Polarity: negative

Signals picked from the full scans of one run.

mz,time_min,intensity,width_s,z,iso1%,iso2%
617.937,0.92,2.1e1,4,-,-,-
211.901,0.93,3.1e1,4,-,-,-
957.073,0.94,6.3e1,3,-,-,-
605.178,0.95,6.8e1,3,-,-,-
535.035,0.95,5.3e1,7,-,-,-
492.997,0.95,5.1e1,3,-,-,-
129.018,0.95,3.5e1,7,-,-,-
947.123,0.95,2.3e1,4,-,-,-
491.992,0.96,6.6e1,4,-,-,-
195.038,0.96,5.1e1,3,-,-,-
161.044,0.96,4.1e1,3,-,-,-
101.025,0.96,2.9e1,2,-,-,-
866.081,0.96,6.2e1,3,-,-,-
571.962,0.96,5.9e1,3,-,-,-
477.025,0.96,5.1e1,7,-,-,-
1051.152,0.96,3.8e1,3,-,-,-
525.965,0.97,5.3e1,2,-,-,-
165.905,0.98,3.2e1,10,-,-,-
659.885,1.00,6.5e1,8,-,-,-
368.825,1.00,3.2e1,5,-,-,-
509.948,1.00,1.3e1,4,-,-,-
710.942,1.01,5.2e1,5,-,-,-
700.962,1.01,4.7e1,3,-,-,-
795.814,1.01,2.8e1,4,-,-,-
116.929,1.01,2.3e1,4,-,-,-
383.774,1.01,3.1e1,4,-,-,-
524.955,1.01,2.6e1,4,-,-,-
194.928,1.01,2.4e1,6,-,-,-
715.936,1.01,1.5e1,4,-,-,-
391.042,1.02,3.6e1,2,-,-,-
226.798,1.02,2.6e1,4,-,-,-
286.803,1.02,2.5e1,3,-,-,-
603.991,1.02,2.1e1,5,-,-,-
846.860,1.02,1.8e1,3,-,-,-
726.913,1.02,1.3e1,5,-,-,-
535.040,1.03,6.4e1,6,-,-,-
738.924,1.03,3.8e1,3,-,-,-
604.981,1.03,1.7e1,4,-,-,-
149.049,1.03,1.0e1,4,-,-,-
384.782,1.04,1.6e1,6,-,-,-
